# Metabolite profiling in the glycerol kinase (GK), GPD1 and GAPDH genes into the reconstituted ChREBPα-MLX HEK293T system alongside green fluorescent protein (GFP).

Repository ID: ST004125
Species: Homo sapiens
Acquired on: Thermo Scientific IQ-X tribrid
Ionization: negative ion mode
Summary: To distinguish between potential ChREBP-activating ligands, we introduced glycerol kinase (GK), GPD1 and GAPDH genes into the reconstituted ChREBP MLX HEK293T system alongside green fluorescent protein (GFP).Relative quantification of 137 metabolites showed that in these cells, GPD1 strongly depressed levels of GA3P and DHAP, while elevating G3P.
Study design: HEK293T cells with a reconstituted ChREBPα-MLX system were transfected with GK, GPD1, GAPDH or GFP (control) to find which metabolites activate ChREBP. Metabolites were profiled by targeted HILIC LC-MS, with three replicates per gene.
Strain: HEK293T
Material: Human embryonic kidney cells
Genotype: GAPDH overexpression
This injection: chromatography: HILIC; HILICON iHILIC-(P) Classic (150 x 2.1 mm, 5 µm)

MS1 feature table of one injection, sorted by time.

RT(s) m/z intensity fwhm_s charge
897 804.236 1.3e4 8 -
897 91.636 1.3e4 9 -
897 100.219 1.3e4 11 -
897 73.726 1.2e4 14 -
899 272.922 1.2e5 17 -
899 526.828 7.5e4 12 -
899 613.298 6.7e4 9 2
899 295.405 4.9e4 12 -
899 484.850 4.8e4 15 -
899 724.085 3.9e4 9 -
899 830.050 3.5e4 6 -
899 792.241 2.8e4 9 2
899 600.815 2.6e4 11 -
899 759.407 2.5e4 8 -
899 767.747 2.5e4 11 -
899 335.930 2.4e4 15 -
899 900.693 2.2e4 5 -
899 294.884 1.9e4 11 -
899 878.209 1.9e4 9 2
899 354.892 1.5e4 9 -
899 319.935 1.4e4 14 -
899 162.970 1.3e4 15 -
899 315.401 1.3e4 9 -
899 347.861 1.3e4 9 -
899 898.205 1.3e4 9 -
899 367.855 1.2e4 9 -
900 206.950 1.4e5 15 -
900 746.744 1.1e5 9 1
900 799.725 7.2e4 8 1
900 832.711 6.3e4 8 1
900 312.914 4.9e4 14 -
900 852.708 4.4e4 8 -
900 688.764 4.2e4 8 -
900 905.690 3.3e4 8 -
900 794.728 3.1e4 8 -
900 808.059 2.8e4 8 -
900 843.380 2.6e4 8 -
900 621.285 2.3e4 9 2
900 662.774 2.2e4 9 -
900 356.904 2.2e4 15 -
900 641.281 1.9e4 9 -
900 865.371 1.7e4 8 -
900 800.228 1.5e4 11 -
900 714.764 1.4e4 11 -
902 840.698 2.0e5 8 1
902 620.783 1.8e5 8 1
902 673.765 1.8e5 8 1
902 726.747 1.5e5 9 1
902 640.779 1.5e5 9 1
902 693.761 1.4e5 9 1
902 587.797 1.1e5 9 1
902 779.729 1.0e5 9 -
902 567.801 9.7e4 11 1
902 99.006 7.8e4 25 -
902 787.716 6.7e4 8 -
902 409.356 5.4e4 9 -
902 122.971 4.5e4 14 -
902 807.713 4.4e4 6 -
902 774.726 4.1e4 9 -
902 81.991 3.8e4 21 -
902 946.662 3.6e4 6 -
902 534.815 3.3e4 6 -
902 674.266 3.2e4 6 2
902 694.263 2.8e4 8 2
902 880.690 2.8e4 6 -
902 101.989 2.6e4 28 -
902 165.973 2.3e4 17 -
902 727.249 2.1e4 8 2
902 102.990 1.9e4 30 -
902 575.816 1.8e4 6 -
902 747.245 1.8e4 8 2
902 661.784 1.7e4 9 -
902 568.302 1.6e4 8 -
902 203.986 1.5e4 18 -
902 681.781 1.3e4 11 -
902 205.966 1.3e4 11 -
903 734.734 1.7e5 8 1
903 342.883 1.4e5 11 -
903 681.752 1.1e5 8 -
903 701.748 1.1e5 8 1
903 648.766 9.9e4 8 -
903 595.784 8.3e4 6 -
903 754.730 7.7e4 8 -
903 575.788 7.3e4 6 -
903 668.762 6.5e4 8 -
903 461.837 6.0e4 9 -
903 762.718 5.5e4 6 -
903 356.374 5.1e4 8 -
903 376.371 3.4e4 9 -
903 521.822 2.9e4 9 -
903 815.699 2.9e4 6 -
903 604.809 2.3e4 8 -
903 629.271 2.2e4 6 -
903 122.973 2.1e4 12 -
903 670.762 1.8e4 6 -
903 465.834 1.8e4 8 -
905 383.856 2.0e5 6 1
905 750.708 1.2e5 6 -
905 856.672 1.1e5 8 -
905 636.756 1.1e5 6 -
905 689.739 9.9e4 5 -
905 603.770 9.5e4 6 -
905 656.753 8.7e4 5 -
905 392.880 8.7e4 9 -
905 583.775 7.7e4 6 -
905 709.735 7.6e4 6 -
905 415.857 7.4e4 9 -
905 432.873 7.2e4 9 -
905 742.721 6.7e4 6 -
905 469.823 6.3e4 8 -
905 664.740 6.2e4 6 -
905 717.722 6.0e4 6 -
905 359.870 5.2e4 9 -
905 498.844 5.2e4 9 -
905 684.736 5.1e4 8 -
905 481.829 4.6e4 9 -
905 417.343 4.0e4 6 -
905 538.837 3.2e4 9 -
905 554.811 3.2e4 11 -
905 364.361 3.0e4 6 -
905 500.824 2.9e4 9 -
905 505.826 1.7e4 6 -
907 578.772 1.9e5 8 -
907 371.846 1.9e5 6 1
907 269.901 1.9e5 9 -
907 284.898 1.9e5 9 -
907 286.916 1.8e5 9 -
907 660.718 1.6e5 8 -
907 220.944 1.5e5 11 -
907 309.893 1.4e5 9 -
907 391.841 1.4e5 8 1
907 326.909 1.0e5 9 -
907 203.929 1.0e5 12 -
907 766.681 1.0e5 6 -
907 652.730 8.4e4 6 -
907 288.895 8.1e4 9 -
907 293.898 8.0e4 9 -
907 872.646 7.9e4 5 -
907 200.942 7.3e4 14 -
907 431.831 7.0e4 8 -
907 253.906 6.7e4 9 -
907 619.744 6.2e4 6 -
907 485.798 6.1e4 6 -
907 477.811 6.0e4 6 -
907 599.749 5.8e4 6 -
907 163.937 5.0e4 15 -
907 540.778 4.8e4 8 -
907 700.710 4.7e4 6 -
907 514.818 4.2e4 8 -
907 497.803 4.2e4 6 -
907 180.932 3.7e4 11 -
907 580.770 3.5e4 8 -
907 516.797 2.9e4 8 -
907 125.981 2.6e4 18 -
907 142.996 2.4e4 18 -
907 537.796 2.3e4 6 -
907 481.808 2.3e4 6 -
907 272.900 2.2e4 9 -
907 243.921 1.8e4 8 -
908 440.802 2.0e5 8 1
908 594.746 1.7e5 8 -
908 676.691 1.5e5 6 -
908 379.833 1.3e5 6 1
908 610.720 1.3e5 8 -
908 325.867 1.1e5 9 -
908 490.780 8.5e4 8 -
908 782.656 8.3e4 6 -
908 556.752 6.5e4 6 -
908 798.630 6.4e4 6 -
908 668.705 6.3e4 6 -
908 448.847 5.7e4 8 -
908 447.805 5.7e4 8 -
908 187.934 5.6e4 11 -
908 309.872 5.5e4 9 -
908 399.829 5.1e4 6 1
908 375.844 5.1e4 6 -
908 612.718 4.1e4 6 -
908 513.777 4.1e4 8 -
908 532.771 4.1e4 9 -
908 596.744 4.0e4 6 -
908 464.820 4.0e4 8 -
908 716.684 4.0e4 6 -
908 530.792 3.8e4 8 -
908 300.872 3.8e4 8 -
908 570.784 2.9e4 6 -
908 204.902 2.6e4 11 -
908 431.810 2.3e4 6 -
908 206.929 1.6e4 8 -
908 204.922 1.6e4 9 -
910 692.665 9.3e4 6 -
910 407.814 7.1e4 8 -
910 387.820 6.4e4 6 -
910 572.726 5.9e4 9 -
910 457.776 4.3e4 6 1
910 684.679 4.0e4 6 -
910 395.807 3.3e4 5 -
910 732.658 3.1e4 6 -
910 694.664 2.9e4 6 -
910 586.758 2.2e4 6 -
910 748.631 2.1e4 6 -
910 426.807 2.1e4 6 -
910 550.744 1.5e4 6 -
911 285.875 1.6e5 11 -
911 302.890 1.2e5 14 -
911 180.952 1.2e5 15 -
911 304.869 1.2e5 11 -
911 626.693 1.0e5 8 -
911 588.700 9.2e4 6 -
911 708.639 9.0e4 6 -
911 456.776 8.7e4 8 -
911 156.952 8.1e4 15 -
911 506.754 7.8e4 8 -
911 236.918 7.8e4 11 -
911 341.841 7.8e4 9 -
911 642.668 7.6e4 8 -
911 564.719 7.2e4 8 -
911 358.857 7.0e4 11 -
911 724.613 5.7e4 6 -
911 423.787 5.7e4 9 -
911 269.880 5.5e4 9 -
911 548.745 5.0e4 8 -
911 710.638 4.1e4 6 -
911 480.794 4.0e4 6 -
911 644.666 3.9e4 6 -
911 628.692 3.7e4 8 -
911 463.779 3.7e4 8 -
911 700.652 3.6e4 6 -
911 325.846 3.4e4 9 -
911 546.766 3.0e4 8 -
911 686.657 2.9e4 6 -
911 545.725 2.9e4 6 -
911 562.740 2.9e4 8 -
911 391.818 2.6e4 8 -
911 566.718 2.4e4 8 -
911 447.785 2.3e4 8 -
911 407.792 2.1e4 8 -
911 224.883 1.9e4 11 -
911 287.873 1.9e4 9 -
911 306.867 1.9e4 8 -
911 288.875 1.8e4 8 -
911 716.627 1.6e4 6 -
911 404.825 1.6e4 9 -
911 468.760 1.6e4 6 -
911 529.730 1.5e4 6 -
911 409.811 1.5e4 6 -
911 343.839 1.5e4 8 -
911 360.854 1.3e4 6 -
911 316.846 1.3e4 8 -
911 166.936 1.3e4 12 -
913 602.675 1.7e5 9 -
913 301.849 1.1e5 11 -
913 194.908 7.9e4 11 -
913 604.673 7.2e4 8 -
913 285.854 4.8e4 9 -
913 219.903 4.4e4 12 -
913 658.641 4.3e4 8 -
913 442.781 4.3e4 9 -
913 740.587 4.3e4 8 -
913 846.551 3.4e4 6 -
913 74.967 3.4e4 9 -
913 862.525 3.3e4 6 -
913 726.612 3.2e4 8 -
913 702.631 3.0e4 8 -
913 479.753 3.0e4 9 -
913 660.640 2.6e4 8 -
913 282.887 2.4e4 11 -
913 496.768 2.1e4 9 -
913 138.947 2.1e4 16 -
913 578.714 2.0e4 9 -
913 561.699 1.7e4 9 -
913 864.523 1.7e4 6 -
913 138.948 1.6e4 8 -
913 780.579 1.6e4 6 -
913 444.780 1.5e4 8 -
913 704.630 1.5e4 8 -
913 425.785 1.5e4 8 -
913 198.962 1.4e4 11 -
913 402.788 1.4e4 8 -
913 524.726 1.3e4 8 -
913 287.852 1.3e4 8 -
914 536.703 1.5e5 9 -
914 538.702 7.5e4 9 -
914 580.693 7.2e4 9 -
914 420.799 4.3e4 9 -
914 472.750 3.7e4 9 -
914 582.692 3.7e4 9 -
914 742.586 2.8e4 8 -
914 220.874 2.6e4 11 -
914 216.916 2.0e4 9 -
914 676.613 2.0e4 8 -
914 484.734 1.8e4 9 -
914 320.862 1.8e4 9 -
914 540.700 1.4e4 8 -
916 114.980 1.7e5 14 -
916 512.685 1.6e5 8 1
916 618.649 1.5e5 9 1
916 196.926 1.2e5 12 -
916 552.677 1.2e5 9 -
916 318.864 1.0e5 9 -
916 634.623 9.9e4 8 -
916 596.667 9.7e4 8 -
916 436.773 9.5e4 8 -
916 97.965 8.3e4 6 -
916 458.755 8.3e4 8 -
916 139.975 8.0e4 12 -
916 474.729 7.8e4 8 -
916 158.970 7.1e4 12 -
916 317.823 6.6e4 8 -
916 636.621 6.1e4 9 -
916 240.857 6.0e4 9 -
916 141.955 6.0e4 11 -
916 554.675 6.0e4 8 -
916 334.838 5.9e4 8 -
916 357.815 5.2e4 9 -
916 322.841 5.2e4 11 -
916 298.861 5.0e4 9 -
916 568.651 4.7e4 8 -
916 439.761 4.7e4 9 -
916 756.561 4.6e4 8 -
916 598.665 4.5e4 9 -
916 179.910 4.3e4 11 -
916 97.984 4.2e4 13 -
916 718.605 3.9e4 8 -
916 500.708 3.9e4 8 -
916 476.727 3.8e4 8 -
916 100.965 3.8e4 14 -
916 674.615 3.7e4 8 -
916 373.789 3.7e4 8 -
916 734.580 3.6e4 6 -
916 341.820 3.3e4 8 -
916 280.850 3.2e4 9 -
916 418.762 3.1e4 8 -
916 301.828 3.1e4 9 -
916 252.892 3.0e4 9 -
916 878.499 2.9e4 8 -
916 296.823 2.8e4 8 -
916 758.559 2.8e4 8 -
916 390.804 2.7e4 9 -
916 362.796 2.7e4 8 -
916 438.772 2.7e4 11 -
916 460.754 2.6e4 9 -
916 570.649 2.6e4 8 -
916 172.926 2.6e4 8 -
916 303.847 2.5e4 9 -
916 220.900 2.5e4 12 -
916 235.877 2.5e4 8 -
916 134.926 2.5e4 19 -
916 378.769 2.4e4 8 -
916 512.742 2.4e4 8 -
916 203.908 2.3e4 11 -
916 772.535 2.2e4 6 -
916 614.639 2.2e4 8 -
916 856.518 2.1e4 6 -
916 160.957 2.1e4 11 -
916 720.604 2.0e4 6 -
916 690.590 2.0e4 6 -
916 516.681 2.0e4 6 -
916 736.578 2.0e4 8 -
916 840.544 1.9e4 6 -
916 495.727 1.9e4 8 -
916 638.620 1.9e4 6 -
916 880.497 1.8e4 6 -
916 692.587 1.8e4 5 -
916 160.941 1.7e4 9 -
916 357.794 1.7e4 8 -
916 319.821 1.7e4 8 -
916 594.688 1.7e4 8 -
916 622.646 1.7e4 8 -
916 680.649 1.7e4 8 -
916 441.759 1.7e4 8 -
916 463.758 1.7e4 9 -
916 894.473 1.6e4 6 -
916 696.624 1.6e4 6 -
916 858.516 1.6e4 5 -
916 182.910 1.6e4 11 -
916 434.735 1.5e4 6 -
916 774.534 1.5e4 6 -
916 556.673 1.5e4 6 -
916 154.923 1.4e4 11 -
916 150.947 1.4e4 12 -
916 896.472 1.4e4 5 -
916 254.872 1.4e4 9 -
916 376.828 1.4e4 8 -
916 577.673 1.4e4 9 -
916 722.606 1.4e4 8 -
916 423.766 1.4e4 8 -
916 304.848 1.3e4 9 -
916 872.492 1.3e4 8 -
916 340.813 1.3e4 9 -
916 144.991 1.3e4 16 -
916 210.882 1.2e4 9 -
917 260.905 6.3e4 12 -
917 612.641 3.8e4 8 -
917 650.597 3.2e4 6 -
917 160.955 2.4e4 14 -
917 154.919 2.0e4 11 -
917 652.595 1.9e4 6 -
917 455.735 1.9e4 9 -
920 118.964 3.5e4 11 -
922 116.963 7.5e4 14 -
